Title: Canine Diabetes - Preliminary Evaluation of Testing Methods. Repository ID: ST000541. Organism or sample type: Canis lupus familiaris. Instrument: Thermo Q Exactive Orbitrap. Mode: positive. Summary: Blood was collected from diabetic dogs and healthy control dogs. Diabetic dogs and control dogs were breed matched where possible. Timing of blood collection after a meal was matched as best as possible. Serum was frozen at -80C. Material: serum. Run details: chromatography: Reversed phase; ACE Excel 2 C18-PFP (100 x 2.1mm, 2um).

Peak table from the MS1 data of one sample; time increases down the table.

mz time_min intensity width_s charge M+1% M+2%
82.0221 7.40 4.4e5 12 - - -
258.1693 7.41 5.7e5 2 1 16 -
367.1491 7.41 2.0e5 2 1 22 -
99.0138 7.41 2.9e5 9 - - -
186.0505 7.41 3.6e5 2 1 7 -
188.1276 7.42 3.2e5 2 1 9 -
218.1382 7.42 3.1e5 2 1 12 -
156.5378 7.42 2.8e5 2 2 13 -
192.0684 7.42 9.3e5 2 1 8 4
82.0221 7.43 4.7e5 3 - - -
230.1744 7.43 2.0e5 2 1 12 -
226.1432 7.44 1.9e5 2 1 11 -
314.1800 7.44 4.2e5 2 1 14 -
319.1355 7.44 3.2e5 2 1 14 -
223.1070 7.45 2.3e5 2 1 11 -
231.1697 7.45 2.1e5 2 - - -
136.1119 7.46 3.2e5 3 1 8 -
102.0064 7.46 2.0e5 11 - - -
276.1799 7.46 1.9e5 2 - - -
140.5280 7.47 2.6e5 2 - - -
232.1174 7.47 2.2e5 2 1 15 -
152.0360 7.47 7.1e5 2 2 14 -
243.1823 7.51 7.0e5 4 2 30 -
131.1065 7.51 2.5e5 8 - - -
194.1747 7.51 2.4e5 8 - - -
88.0757 7.51 2.2e5 84 - - -
170.0808 7.51 1.8e5 2 - - -
173.0298 7.51 4.9e5 186 1 8 -
197.1280 7.51 2.6e5 2 - - -
82.0221 7.52 4.9e5 7 - - -
264.1587 7.52 3.2e5 2 1 18 -
349.1824 7.52 9.7e5 2 1 16 3
327.2004 7.52 7.7e5 2 1 16 3
372.2583 7.52 1.9e5 2 1 21 -
188.1277 7.54 6.8e5 2 1 9 -
99.0138 7.56 2.9e5 5 - - -
117.0908 7.56 2.1e5 8 - - -
259.1433 7.56 2.0e5 2 1 19 -
138.0386 7.56 4.3e5 2 - - -
158.5518 7.56 3.1e5 2 2 21 -
147.0437 7.56 2.1e5 2 - - -
83.5168 7.56 1.8e5 2 - - -
74.0601 7.57 3.4e5 37 - - -
232.1302 7.57 3.3e5 2 1 17 -
166.1435 7.57 2.0e5 9 - - -
224.0911 7.57 3.2e5 2 1 14 -
146.0597 7.57 2.9e5 2 - - -
89.5067 7.57 1.0e6 17 - - -
135.0620 7.57 2.0e5 8 - - -
73.0648 7.58 2.3e5 9 - - -
79.0178 7.58 5.1e5 2 - - -
102.0071 7.58 2.2e5 1 - - -
229.1177 7.59 8.9e5 2 1 11 -
332.1330 7.60 2.3e5 2 1 18 -
169.0856 7.60 2.2e5 2 - - -
83.0854 7.60 2.5e5 1 - - -
123.0487 7.61 2.8e5 22 - - -
232.1172 7.61 2.2e5 2 - - -
151.0725 7.62 7.4e5 2 1 7 -
74.0233 7.62 3.8e5 1 - - -
88.0232 7.62 3.1e5 8 - - -
113.5410 7.62 3.1e5 2 - - -
360.2007 7.62 2.5e5 2 - - -
164.5611 7.62 2.0e5 2 - - -
134.0541 7.62 7.8e5 2 - - -
79.0178 7.62 7.5e5 2 - - -
272.1855 7.62 3.1e5 2 - - -
145.5624 7.62 2.4e5 2 - - -
147.0991 7.62 2.0e5 2 - - -
412.2048 7.63 1.3e6 1 1 32 -
144.0805 7.63 7.8e5 2 1 17 -
162.1100 7.63 6.1e5 2 - - -
190.0838 7.63 5.5e5 2 - - -
143.0722 7.63 5.3e5 2 1 13 -
204.7858 7.63 3.7e5 2 - - -
74.0600 7.63 3.1e5 2 - - -
163.0945 7.63 3.0e5 2 - - -
134.0929 7.63 2.9e5 2 - - -
249.0599 7.63 2.2e5 2 - - -
157.0758 7.63 2.1e5 2 - - -
213.0432 7.63 1.9e5 2 - - -
160.0755 7.63 9.8e5 2 1 16 -
118.0649 7.63 9.7e5 2 - - -
117.0562 7.63 9.0e5 2 1 8 -
205.4034 7.63 4.8e5 2 - - -
170.0601 7.63 3.5e5 2 - - -
224.0702 7.63 3.4e5 1 - - -
142.5389 7.63 3.0e5 2 - - -
204.0895 7.63 2.3e5 2 - - -
237.0862 7.63 2.0e5 2 - - -
163.0519 7.63 1.0e6 2 2 20 -
289.0489 7.63 9.7e5 2 1 14 -
243.0527 7.63 5.5e5 2 - - -
221.0922 7.63 4.9e5 2 - - -
115.0533 7.63 3.6e5 2 - - -
447.1324 7.63 2.8e5 2 - - -
151.5441 7.63 4.4e5 2 - - -
113.0353 7.63 2.4e5 4 - - -
274.1427 7.64 8.9e5 2 1 17 -
111.5407 7.64 8.8e5 4 - - -
79.0178 7.64 8.8e5 2 - - -
217.0958 7.64 3.2e5 2 - - -
363.1619 7.64 2.1e5 2 - - -
108.5363 7.64 1.8e5 2 - - -
101.5276 7.64 1.8e5 5 - - -
138.0547 7.64 9.7e5 2 1 10 -
120.0443 7.64 8.1e5 2 - - -
358.2058 7.64 3.3e5 2 - - -
314.0866 7.64 1.9e5 2 - - -
175.1074 7.65 2.7e5 2 - - -
248.1277 7.65 5.9e5 2 - - -
89.5066 7.66 1.1e6 2 - - -
215.1248 7.66 3.0e5 6 - - -
82.0220 7.67 5.1e5 2 - - -
102.0057 7.67 2.2e5 5 - - -
265.1543 7.67 1.8e5 2 1 15 -
124.0756 7.68 2.7e5 2 - - -
98.9842 7.68 2.4e5 142 - - -
240.1587 7.68 1.2e6 2 1 16 -
243.1822 7.68 8.5e5 5 1 6 -
82.0221 7.68 5.0e5 2 - - -
226.1044 7.68 4.2e5 2 1 11 -
216.1589 7.68 3.6e5 2 1 15 -
204.1227 7.68 1.9e5 3 - - -
225.1227 7.69 4.0e5 2 1 12 -
264.1418 7.69 2.3e5 2 - - -
261.1225 7.69 2.7e5 2 1 15 -
89.5067 7.69 1.2e6 2 - - -
393.2083 7.69 5.0e5 2 1 18 -
79.0178 7.69 4.9e5 2 - - -
371.2267 7.69 3.5e5 2 1 23 -
243.6839 7.71 2.6e5 5 - - -
264.1586 7.71 2.2e5 2 1 17 -
79.0178 7.72 4.5e5 7 - - -
102.0060 7.72 2.4e5 19 - - -
296.1483 7.72 8.2e5 2 1 17 -
83.5168 7.73 1.9e5 1 - - -
251.1019 7.73 3.5e5 2 - - -
111.1166 7.73 2.8e5 2 1 11 -
174.1121 7.74 3.4e5 2 1 10 -
130.5088 7.74 1.8e5 35 - - -
289.1617 7.76 2.0e5 3 1 14 -
226.1044 7.76 2.9e5 2 1 9 -
89.5066 7.76 1.1e6 4 - - -
82.0221 7.76 5.2e5 4 - - -
157.0856 7.76 4.0e5 3 1 11 -
267.1795 7.76 2.0e5 3 1 16 -
102.0074 7.77 2.2e5 5 - - -
254.1743 7.78 6.5e5 2 1 18 -
95.0438 7.78 1.9e5 11 - - -
89.5067 7.80 1.1e6 2 - - -
82.0221 7.80 5.2e5 6 - - -
158.0961 7.80 6.2e5 3 1 14 -
221.1692 7.80 2.2e5 8 - - -
130.1588 7.81 1.3e6 3 1 10 -
222.1482 7.81 3.7e5 2 1 16 -
171.9925 7.81 5.8e5 311 - - -
132.1016 7.81 5.0e5 3 1 7 -
175.1073 7.81 4.7e5 2 1 8 -
402.2323 7.81 2.4e5 2 1 18 -
89.5066 7.82 1.2e6 1 - - -
242.1201 7.82 3.0e5 2 1 16 -
99.0138 7.82 2.8e5 10 - - -
153.0907 7.83 2.1e5 3 - - -
244.1537 7.84 3.6e5 2 1 11 -
432.2794 7.84 1.3e6 2 1 20 4
437.2349 7.84 2.7e5 2 1 23 -
415.2527 7.84 1.9e5 2 1 25 -
141.0438 7.85 1.9e5 2 - - -
267.1196 7.85 2.5e5 2 1 14 -
140.5517 7.86 2.5e5 2 - - -
160.0965 7.87 4.6e5 2 1 7 -
209.0779 7.87 3.0e5 2 1 10 -
169.0856 7.87 2.7e5 3 1 11 -
254.1742 7.87 2.6e5 2 1 15 -
83.5169 7.87 1.9e5 3 - - -
114.0912 7.87 4.2e5 3 1 8 -
180.0697 7.87 1.1e6 2 2 15 -
168.5618 7.87 2.4e5 2 - - -
89.5067 7.88 1.2e6 4 - - -
82.0220 7.88 5.1e5 1 - - -
89.5067 7.89 1.2e6 1 - - -
79.0178 7.89 5.0e5 5 - - -
83.5169 7.90 2.1e5 5 - - -
228.0972 7.91 3.7e5 2 1 15 -
89.5067 7.92 1.2e6 1 - - -
82.0221 7.92 5.5e5 2 - - -
245.1850 7.92 2.8e5 2 1 15 -
216.1377 7.92 9.3e5 2 1 17 -
155.0699 7.93 3.9e5 2 1 10 -
254.1742 7.93 2.6e5 2 1 14 -
97.9913 7.94 5.3e5 225 - - -
265.1174 7.95 4.4e5 2 1 14 -
328.2319 7.95 2.1e5 3 1 18 -
175.0783 7.96 1.0e6 2 1 8 5
82.0221 7.96 5.0e5 2 - - -
160.1328 7.96 3.5e5 2 1 8 -
247.1434 7.96 9.7e5 2 1 15 -
102.0606 7.96 2.7e5 21 - - -
269.1251 7.97 4.4e5 2 1 18 -
